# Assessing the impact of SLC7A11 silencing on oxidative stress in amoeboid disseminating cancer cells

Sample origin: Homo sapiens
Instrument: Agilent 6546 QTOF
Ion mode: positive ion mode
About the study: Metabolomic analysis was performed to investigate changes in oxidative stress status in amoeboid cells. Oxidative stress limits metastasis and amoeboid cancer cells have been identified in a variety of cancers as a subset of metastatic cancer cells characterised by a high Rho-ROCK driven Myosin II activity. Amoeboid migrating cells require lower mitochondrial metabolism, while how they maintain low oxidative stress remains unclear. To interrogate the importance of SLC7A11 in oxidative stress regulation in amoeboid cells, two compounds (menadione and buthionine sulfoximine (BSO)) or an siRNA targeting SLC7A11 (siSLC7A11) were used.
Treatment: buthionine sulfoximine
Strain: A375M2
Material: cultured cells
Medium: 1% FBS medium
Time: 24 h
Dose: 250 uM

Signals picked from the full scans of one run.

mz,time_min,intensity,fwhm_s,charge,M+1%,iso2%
384.856,3.42,4.9e3,15,-,-,-
119.060,3.44,1.6e4,7,1,12,-
264.898,3.44,9.0e3,19,-,-,-
109.076,3.44,4.5e3,7,-,-,-
474.035,3.49,4.8e3,6,-,-,-
314.083,3.50,1.5e4,6,1,14,-
166.062,3.50,1.3e4,7,-,-,-
292.102,3.50,6.8e3,7,1,24,-
352.338,3.50,4.8e3,17,-,-,-
652.050,3.52,2.4e4,6,1,22,-
674.033,3.52,1.8e4,6,1,25,-
274.091,3.52,8.2e3,8,1,12,-
185.076,3.52,6.0e3,6,-,-,-
186.075,3.52,5.6e3,6,-,-,-
793.989,3.52,5.3e3,7,1,28,-
426.990,3.54,2.1e4,6,1,16,-
204.086,3.54,1.2e4,6,1,11,-
362.874,3.54,6.2e3,20,-,-,-
138.054,3.54,5.8e3,7,-,-,-
608.086,3.54,5.3e3,7,-,-,-
200.139,3.55,5.0e3,10,-,-,-
129.065,3.55,4.9e3,5,-,-,-
242.916,3.57,1.8e4,19,-,-,-
418.881,3.57,5.8e3,8,-,-,-
236.899,3.59,7.3e3,9,-,-,-
113.029,3.59,6.2e3,9,-,-,-
224.906,3.59,6.0e3,16,-,-,-
440.861,3.59,4.9e3,11,-,-,-
154.058,3.60,7.4e3,5,-,-,-
136.048,3.60,5.9e3,6,-,-,-
544.904,3.60,5.1e3,7,-,-,-
506.955,3.62,1.3e4,9,-,-,-
528.937,3.62,9.5e3,14,-,-,-
115.050,3.62,9.0e3,8,-,-,-
550.918,3.62,5.6e3,21,-,-,-
522.920,3.62,5.4e3,13,-,-,-
595.928,3.64,9.7e3,7,-,-,-
589.914,3.64,9.2e3,13,-,-,-
771.890,3.64,8.6e3,10,1,18,-
903.889,3.64,4.8e3,8,-,-,-
793.873,3.64,4.8e3,10,-,-,-
567.931,3.65,2.1e4,13,1,21,-
1058.957,3.65,2.1e4,5,1,40,-
727.927,3.65,2.0e4,8,1,18,13
1014.995,3.65,1.8e4,5,1,28,-
705.945,3.65,1.7e4,7,1,16,14
280.897,3.65,1.5e4,7,-,-,-
749.909,3.65,1.4e4,8,1,19,-
410.024,3.65,1.4e4,6,-,-,-
216.896,3.65,1.2e4,9,-,-,-
1080.938,3.65,1.2e4,5,1,29,-
250.092,3.65,1.0e4,8,-,-,-
1074.930,3.65,9.4e3,6,1,30,24
743.897,3.65,7.6e3,6,-,-,-
133.073,3.65,6.7e3,8,-,-,-
1096.905,3.65,6.5e3,5,-,-,-
416.911,3.65,6.1e3,9,-,-,-
302.880,3.65,6.0e3,10,-,-,-
643.923,3.65,5.6e3,8,-,-,-
1102.922,3.65,5.0e3,5,-,-,-
802.451,3.65,4.7e3,4,1,51,-
1256.895,3.65,4.6e3,5,-,-,-
1234.911,3.65,4.5e3,4,-,-,-
805.461,3.65,4.5e3,3,-,-,-
1052.942,3.67,1.1e4,6,-,-,-
721.911,3.67,9.7e3,10,-,-,-
394.929,3.67,9.5e3,7,-,-,-
376.918,3.67,9.4e3,7,-,-,-
1074.921,3.67,9.4e3,8,1,30,24
296.862,3.67,8.6e3,9,-,-,-
330.058,3.67,7.7e3,8,-,-,-
116.070,3.67,7.1e3,6,-,-,-
729.903,3.67,6.1e3,8,3,117,-
683.964,3.67,4.2e3,6,-,-,-
1234.931,3.67,4.1e3,5,1,57,-
119.035,3.69,2.2e4,7,-,-,-
335.094,3.69,1.6e4,5,-,-,-
324.058,3.69,1.6e4,4,-,-,-
549.970,3.69,1.1e4,5,-,-,-
707.922,3.69,1.1e4,6,-,-,-
141.065,3.69,8.9e3,4,-,-,-
568.183,3.69,8.2e3,5,-,-,-
236.149,3.69,6.2e3,4,-,-,-
577.965,3.69,5.8e3,5,-,-,-
561.921,3.69,5.7e3,11,-,-,-
109.050,3.69,5.6e3,7,-,-,-
365.104,3.69,5.4e3,16,-,-,-
137.058,3.69,5.0e3,8,-,-,-
1052.966,3.69,4.4e3,5,-,-,-
1054.950,3.69,4.2e3,5,-,-,-
531.964,3.69,4.2e3,8,-,-,-
729.913,3.69,4.2e3,7,-,-,-
1038.955,3.69,4.2e3,3,-,-,-
314.963,3.69,4.1e3,5,-,-,-
152.056,3.70,2.3e4,7,-,-,-
346.040,3.70,2.2e4,5,-,-,-
214.154,3.70,2.1e4,6,-,-,-
565.965,3.70,1.4e4,5,-,-,-
524.055,3.70,1.1e4,5,-,-,-
471.999,3.70,1.1e4,6,-,-,-
